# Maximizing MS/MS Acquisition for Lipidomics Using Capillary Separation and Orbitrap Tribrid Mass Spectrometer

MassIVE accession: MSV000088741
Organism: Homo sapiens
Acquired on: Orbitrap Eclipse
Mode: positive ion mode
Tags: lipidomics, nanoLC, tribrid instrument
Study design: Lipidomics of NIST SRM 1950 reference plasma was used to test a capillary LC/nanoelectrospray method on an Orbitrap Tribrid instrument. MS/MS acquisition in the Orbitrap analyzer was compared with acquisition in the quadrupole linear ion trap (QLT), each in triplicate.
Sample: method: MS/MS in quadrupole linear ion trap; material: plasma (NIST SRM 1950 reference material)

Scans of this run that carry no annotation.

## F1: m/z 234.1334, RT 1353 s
mass = [173.1220,217.1151,155.0470,111.0770,100.9680,44.9501,54.9970,71.0771,199.0100,56.9600,83.0040,147.1631,88.9680,216.1210,122.0960,67.0091,217.9421,93.1161,192.0840,132.8931,178.1761,59.0210]
abundance = [100,99,83,57,24,20,17,17,15,15,13,11,10,10,7,7,6,6,5,5,4,4]

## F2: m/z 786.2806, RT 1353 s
mass = [184.1030,314.3570,185.0680,265.2780,266.1910,248.1991,83.1140,81.0910,95.1210,86.0850,247.1681,96.9940,438.9571,135.1100,121.1430,107.1450,125.0180,111.0230,92.9670,84.0541,122.0211,68.9890]
abundance = [100,45,15,8,7,7,7,6,6,6,5,4,4,3,3,3,3,3,2,2,2,2]

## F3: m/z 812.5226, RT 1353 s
mass = [184.0320,671.4630,753.4561,185.1260,86.0580,385.2831,671.7980,124.9900,162.9381,91.1280,186.0450,314.1690,629.4890]
abundance = [100,11,10,9,7,4,4,3,3,3,3,2,2]

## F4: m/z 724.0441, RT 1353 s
mass = [541.5800,665.5200,540.5500,664.4810,86.1230,146.9420]
abundance = [100,50,19,11,10,7]

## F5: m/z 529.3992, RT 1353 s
mass = [183.9891,104.0400,472.2860,471.3620,133.0430,510.5291,510.0871,86.0640,283.2760,262.2800,161.1031,86.9310,101.1040,264.1941,450.2130,439.4631,493.1310,226.9040,154.9210,195.2240,416.3031,159.0550]
abundance = [100,93,31,20,13,9,8,8,7,7,7,7,6,5,5,5,4,4,4,4,4,4]

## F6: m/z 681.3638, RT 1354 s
mass = [119.0831,184.0930,162.9620,299.0630,663.3911,166.9811,133.0830,238.9671,663.9051,417.1810,664.3390,607.4620,262.2071,148.9061,443.1370,198.9780,593.1031,265.1960]
abundance = [100,11,6,5,4,4,4,4,3,3,3,3,3,2,2,2,2,2]

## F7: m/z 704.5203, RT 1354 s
mass = [184.1451,184.9860,185.9870,187.0441]
abundance = [100,28,22,3]

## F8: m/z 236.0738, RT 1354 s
mass = [219.0950,141.0040,95.0800,57.0010,180.0190,77.0681,57.9221,104.1301,56.0031,179.0580,105.0701,58.9580,109.0420,175.0801,218.2540,102.0480,69.0430,176.1331,135.0820,158.9460,110.0940,113.0251]
abundance = [100,55,50,39,31,17,15,9,8,8,6,5,4,4,4,3,3,3,3,2,2,2]

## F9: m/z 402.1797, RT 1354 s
mass = [226.0570,225.0260,99.0400,296.1371,240.0721,239.0430,222.0760,300.0270,347.2021,221.0950,149.0590,91.1050,167.0020,298.9720,100.0840,295.1181,314.2291,171.1620,227.0780,185.1031,150.0460,168.0000]
abundance = [100,85,85,84,64,55,54,33,26,26,22,22,21,20,20,18,17,16,15,14,14,13]

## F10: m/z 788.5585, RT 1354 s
mass = [184.0600,267.2531,310.2510,86.0900,184.9720,788.5651,113.9880,70.9530,95.1210,266.2951,315.3810,125.0370]
abundance = [100,42,13,7,5,4,4,4,3,3,2,2]

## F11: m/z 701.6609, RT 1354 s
mass = [262.2380,99.9090,500.5480,182.8610,127.8640,87.9170,106.8810,99.1030,125.8700,683.6511,104.8830,95.8700,105.9960,624.5421,518.5330,185.9730,120.0860,121.0010,115.1280,280.2980,143.8300,141.9770]
abundance = [100,81,79,67,58,58,57,51,48,45,44,29,25,21,17,13,9,8,6,6,5,4]

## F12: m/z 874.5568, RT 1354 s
mass = [104.1061,184.0710,465.3350,466.2740,464.3260,577.3521,578.3541,105.1220,576.2610,185.0920,844.5710,406.2110,482.2030,405.2810,300.2791,125.0651,484.3270,407.2850,693.6470,483.4360,466.7430,181.0120]
abundance = [100,82,80,75,58,52,46,28,20,17,12,8,7,7,6,5,5,5,5,4,3,3]

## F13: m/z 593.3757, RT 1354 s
mass = [119.0841,375.1390,481.3451,319.0880,537.3320,183.9380,263.1160,425.2610,431.4041,119.8620,185.0261,105.0060]
abundance = [100,49,30,30,29,9,5,5,2,2,2,2]

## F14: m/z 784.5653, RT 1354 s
mass = [184.0231,185.0710,186.0910,86.0731,283.9661,187.1320,601.6100]
abundance = [100,19,16,6,4,3,3]

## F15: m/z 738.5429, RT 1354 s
mass = [184.0661,681.4700,162.8820,86.0900,185.0690,557.4650,557.8720,680.4480,540.4681,186.0110,501.5440,664.6020,526.8630,163.8691,599.5010,556.3880]
abundance = [100,70,36,22,18,10,6,5,5,5,3,3,3,2,2,2]

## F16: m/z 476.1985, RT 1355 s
mass = [423.4040,142.0820,241.0020,240.0600,372.1050,296.1041,298.0570,167.0020,223.0741,224.0851,301.0080,302.1011,239.0991,300.1541,241.9010,221.0171,149.0560,225.0051,367.2170,226.0100,227.9371,150.0880]
abundance = [100,23,18,16,15,13,13,13,12,12,12,12,12,11,11,11,11,11,10,10,9,9]

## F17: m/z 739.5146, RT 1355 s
mass = [682.4771,184.0500,558.5240,86.1140,185.0700,164.8231,162.9111,540.5130,542.3730,511.1700,556.3821,429.3130,576.7280,664.5080,617.8000,723.5311,536.8710,147.0060,681.3360,368.1340,617.4570,531.1940]
abundance = [100,49,32,23,21,20,19,12,6,6,6,6,6,5,5,5,5,5,4,4,4,4]

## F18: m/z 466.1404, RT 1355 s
mass = [363.0010,433.0331,361.9990,360.9500,344.9901,410.2770,72.9930,90.9970,342.9510,184.1150,449.0591,151.0060,347.0820,168.9751,74.9400,93.0851,226.9750,359.9900,366.1251,148.9551,73.9800,431.3611]
abundance = [100,59,49,46,29,18,17,11,10,10,9,9,9,9,7,7,7,7,5,5,5,5]

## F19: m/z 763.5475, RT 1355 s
mass = [184.0121,622.5510,580.4570,185.0790,104.0180,550.3461,95.0431,704.4550]
abundance = [100,35,16,15,5,4,3,2]

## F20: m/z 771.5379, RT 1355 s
mass = [184.0811,315.3630,314.3340,185.0890,86.1150,186.0570,419.9200,104.0910,712.5220,125.0071,588.6180,419.1500,367.0290]
abundance = [100,47,36,17,8,4,4,4,3,3,3,3,2]

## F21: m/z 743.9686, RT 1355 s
mass = [620.8410,538.9480,511.8930,454.7920,496.8560,184.0400,412.6720,469.6950,701.9531,413.0531,483.8020,525.8621,356.9890,489.9340,512.7521,185.0740,240.1710,428.0941,428.8990,468.8540,534.0610,400.7391]
abundance = [100,81,63,45,38,34,26,21,16,14,12,12,12,11,10,10,9,8,8,7,6,6]

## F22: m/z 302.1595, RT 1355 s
mass = [98.9781,213.1040,54.9680,141.0950,202.0560,123.0220]
abundance = [100,13,7,6,4,4]

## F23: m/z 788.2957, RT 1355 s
mass = [490.0490,184.0910,268.3070,534.0320,772.3050,294.2330,269.2800,267.3330,607.5081,83.1080,69.0370,728.3410,71.0320,86.1190,186.1870,185.1250,731.6040,85.0380,688.2621,111.0421,146.9441,311.3040]
abundance = [100,69,42,40,33,17,16,15,10,10,9,7,7,6,5,5,5,5,4,4,4,4]

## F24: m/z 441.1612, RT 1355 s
mass = [99.0551,352.1820,158.9960,381.3910,385.2431,265.2680,370.6810,109.0571,56.9120,95.0510,181.0730,341.3080,135.1780,199.1370,117.1180,121.0740,153.0380,68.9790,81.0730,283.2370,202.1551,83.1010]
abundance = [100,33,19,17,10,8,7,6,6,6,6,5,5,4,4,4,4,3,3,3,3,3]

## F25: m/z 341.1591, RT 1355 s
mass = [73.0240,91.0480,325.0300,99.0411,75.0110,54.9271,93.0990]
abundance = [100,82,42,18,4,3,2]

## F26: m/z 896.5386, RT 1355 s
mass = [539.2250,427.1780,837.5470,433.2170,415.2760,598.2570,86.0960,464.2671,713.5850,486.3421,539.6821,184.1160,134.9821,405.1140,315.0780,405.4520,299.1660,445.1760,465.0450]
abundance = [100,98,37,33,30,17,16,12,11,9,9,8,5,3,3,3,3,3,2]

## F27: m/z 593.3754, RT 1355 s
mass = [119.1421,376.1830,538.3270,482.2550,120.0751,375.1800,183.9521,319.0431,320.0470,481.1500,376.7400,432.2560,147.0801,576.6910,104.0100,426.1210,263.9600,263.2460,537.3981,576.2900,95.0200,90.8620]
abundance = [100,50,36,35,32,31,29,20,19,9,7,5,4,4,4,4,4,3,3,2,2,2]

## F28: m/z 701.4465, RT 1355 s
mass = [183.9320,125.9600,262.2860,500.5851,683.5980,97.9780,624.5060,95.0740,518.5530,97.0440]
abundance = [100,25,12,9,9,7,3,2,2,2]

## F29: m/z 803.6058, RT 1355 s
mass = [184.1040,185.0270,267.2600,523.2500,86.0801,622.5731,310.1690,125.0321,621.5190,746.5880,522.2700]
abundance = [100,17,11,7,6,5,3,3,3,2,2]

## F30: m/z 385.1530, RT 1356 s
mass = [226.9861,225.0531,240.9850,331.1260,149.0350,300.9710,239.0500,223.0920,226.0520,166.9211,221.0990,298.9890,91.0320,150.9740,72.9900,297.1240,240.1650,169.0310,222.0730,369.3411,246.0170,295.1601]
abundance = [100,64,43,38,31,31,30,30,22,22,20,20,19,18,17,16,15,10,9,8,8,8]
